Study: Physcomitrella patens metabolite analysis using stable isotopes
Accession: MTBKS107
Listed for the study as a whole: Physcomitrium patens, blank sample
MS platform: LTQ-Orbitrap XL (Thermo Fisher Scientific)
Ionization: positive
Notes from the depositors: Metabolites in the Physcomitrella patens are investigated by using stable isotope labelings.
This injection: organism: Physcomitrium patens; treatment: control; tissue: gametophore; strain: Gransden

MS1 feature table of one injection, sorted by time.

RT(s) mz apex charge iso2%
12 113.964 7.8e4 - -
19 130.008 7.9e4 - -
22 113.964 7.8e4 - -
22 154.990 6.0e4 1 -
29 173.030 9.1e4 - -
29 158.959 1.6e4 - -
36 171.149 1.3e5 - -
41 199.029 1.0e5 - -
41 113.964 7.4e4 - -
45 132.004 8.2e4 - -
45 130.008 8.2e4 - -
45 112.018 1.4e4 - -
48 113.964 7.3e4 - -
55 141.959 1.4e5 - -
57 113.964 7.1e4 1 -
74 132.004 7.2e4 - -
76 171.149 1.4e5 - -
79 141.959 1.2e5 - -
79 195.088 7.2e4 - -
79 111.020 3.7e4 - -
81 163.133 6.2e4 - -
86 173.030 6.9e4 - -
88 186.959 1.4e4 - -
103 141.959 1.0e5 - -
110 141.959 1.0e5 - -
113 171.149 1.3e5 - -
115 102.034 4.6e4 - -
138 141.959 9.4e4 - -
140 110.020 8.1e4 - -
146 113.964 3.9e4 - -
148 199.029 6.0e4 - -
148 132.004 4.8e4 - -
148 119.107 4.7e4 - -
151 110.020 8.5e4 - -
164 119.107 4.4e4 - -
169 163.133 6.5e4 - -
172 141.959 1.1e5 - -
187 171.149 1.2e5 - -
187 110.020 5.3e4 - -
190 141.959 1.1e5 - -
198 119.107 5.0e4 - -
206 199.988 1.3e5 - -
206 303.884 2.9e4 - -
206 233.980 2.3e4 - -
206 112.018 2.0e4 - -
230 176.032 1.6e4 - -
246 204.027 5.0e4 1 -
257 141.959 1.3e5 - -
260 191.954 2.7e4 - -
260 255.232 1.3e4 - -
265 279.004 3.2e4 - -
265 172.170 1.5e4 - -
265 154.159 1.4e4 - -
268 250.051 2.8e4 - -
268 209.964 2.0e4 - -
268 227.035 1.5e4 - -
275 114.988 8.7e4 - -
275 162.563 3.4e4 2 -
275 119.076 2.6e4 - -
275 119.014 1.8e4 - -
275 140.028 1.7e4 - -
275 123.034 1.4e4 - -
275 123.032 1.4e4 - -
277 105.003 1.4e5 1 12
277 272.942 1.3e5 1 9
277 171.992 1.2e5 - -
277 157.015 1.2e5 1 -
277 306.957 1.2e5 1 51
277 123.040 1.2e5 1 11
277 129.020 1.2e5 - -
277 155.030 1.0e5 1 9
277 187.082 9.8e4 1 10
277 255.939 8.6e4 1 12
277 200.973 7.7e4 - -
277 267.929 7.5e4 - -
277 192.062 6.9e4 - -
277 112.068 6.8e4 - -
277 139.527 6.5e4 - -
277 309.974 6.1e4 1 48
277 337.969 5.1e4 - -
277 218.984 5.0e4 - -
277 170.047 4.7e4 - -
277 283.026 4.6e4 - -
277 174.025 4.3e4 - -
277 280.993 4.2e4 - -
277 143.997 4.2e4 - -
277 423.955 4.2e4 - -
277 228.108 4.0e4 1 -
277 269.011 3.7e4 - -
277 281.944 3.5e4 - -
277 268.948 3.3e4 - -
277 114.004 3.2e4 - -
277 198.042 3.1e4 - -
277 130.522 2.9e4 - -
277 140.962 2.7e4 - -
277 296.966 2.7e4 - -
277 240.917 2.7e4 - -
277 213.018 2.5e4 - -
277 215.993 2.5e4 - -
277 279.911 2.5e4 - -
277 248.157 2.4e4 2 -
277 161.011 2.2e4 - -
277 283.941 2.2e4 - -
277 201.974 2.2e4 - -
277 202.038 2.2e4 - -
277 191.983 2.1e4 - -
277 182.962 2.0e4 - -
277 160.993 2.0e4 - -
277 140.526 1.9e4 - -
277 185.023 1.8e4 - -
277 244.947 1.8e4 - -
277 146.030 1.7e4 - -
277 188.986 1.7e4 - -
277 197.695 1.6e4 - -
277 102.536 1.6e4 - -
277 170.066 1.6e4 - -
277 285.024 1.6e4 - -
277 257.977 1.5e4 - -
277 342.088 1.5e4 - -
277 188.630 1.4e4 - -
277 201.097 1.4e4 - -
277 188.627 1.4e4 - -
279 153.948 1.4e5 - -
279 151.041 3.1e4 - -
279 181.988 2.6e4 - -
279 126.937 2.3e4 - -
279 150.494 2.2e4 2 -
279 123.531 1.9e4 - -
279 167.963 1.9e4 - -
279 151.045 1.8e4 - -
279 290.012 1.7e4 - -
281 168.025 1.5e4 - -
283 171.149 1.2e5 - -
285 122.586 3.0e4 - -
288 228.171 2.3e4 - -
291 111.020 5.3e4 - -
291 184.986 4.2e4 - -
291 191.954 4.0e4 - -
291 279.004 3.9e4 - -
291 230.985 3.2e4 - -
291 209.964 2.9e4 - -
291 303.884 2.5e4 - -
291 139.098 2.3e4 - -
291 233.980 2.3e4 - -
291 163.940 2.0e4 - -
291 236.939 1.6e4 - -
291 250.991 1.5e4 - -
293 110.020 4.7e4 - -
293 250.051 4.1e4 - -
293 436.342 3.3e4 - -
293 102.571 2.1e4 - -
296 204.027 5.5e4 - -
296 178.027 1.9e4 - -
299 130.086 2.4e4 - -
302 195.088 7.9e4 - -
302 119.107 5.0e4 - -
302 113.964 3.1e4 - -
302 132.004 2.6e4 - -
302 1092.383 2.5e4 1 -
302 227.035 2.2e4 - -
302 159.969 1.7e4 - -
302 129.127 1.4e4 - -
304 148.116 6.3e4 - -
304 133.097 5.6e4 - -
304 179.070 3.6e4 - -
304 113.133 2.7e4 - -
304 176.032 2.1e4 - -
304 268.061 1.6e4 - -
307 960.340 1.1e5 1 -
307 201.993 8.4e4 - -
307 153.127 3.1e4 1 -
309 102.055 8.4e4 - -
312 202.030 1.0e5 - -
312 140.011 8.3e4 - -
314 678.706 1.3e5 - -
314 762.667 1.3e5 - -
314 510.783 1.2e5 - -
314 426.822 1.1e5 - -
314 846.629 1.0e5 - -
314 594.745 1.0e5 - -
314 258.899 8.5e4 - -
314 764.665 6.8e4 - -
314 680.704 6.5e4 - -
314 231.988 5.2e4 - -
314 201.089 4.8e4 - -
314 194.032 4.6e4 - -
314 352.816 4.4e4 - -
314 512.782 4.3e4 - -
314 122.920 2.7e4 - -
316 462.766 1.4e5 - -
316 714.650 1.3e5 - -
316 798.611 1.3e5 - -
316 1032.524 1.3e5 - -
316 294.843 1.2e5 - -
316 882.573 1.2e5 - -
316 630.688 1.2e5 - -
316 168.930 1.1e5 - -
316 966.534 1.1e5 - -
316 227.116 8.3e4 - -
316 754.633 7.8e4 - -
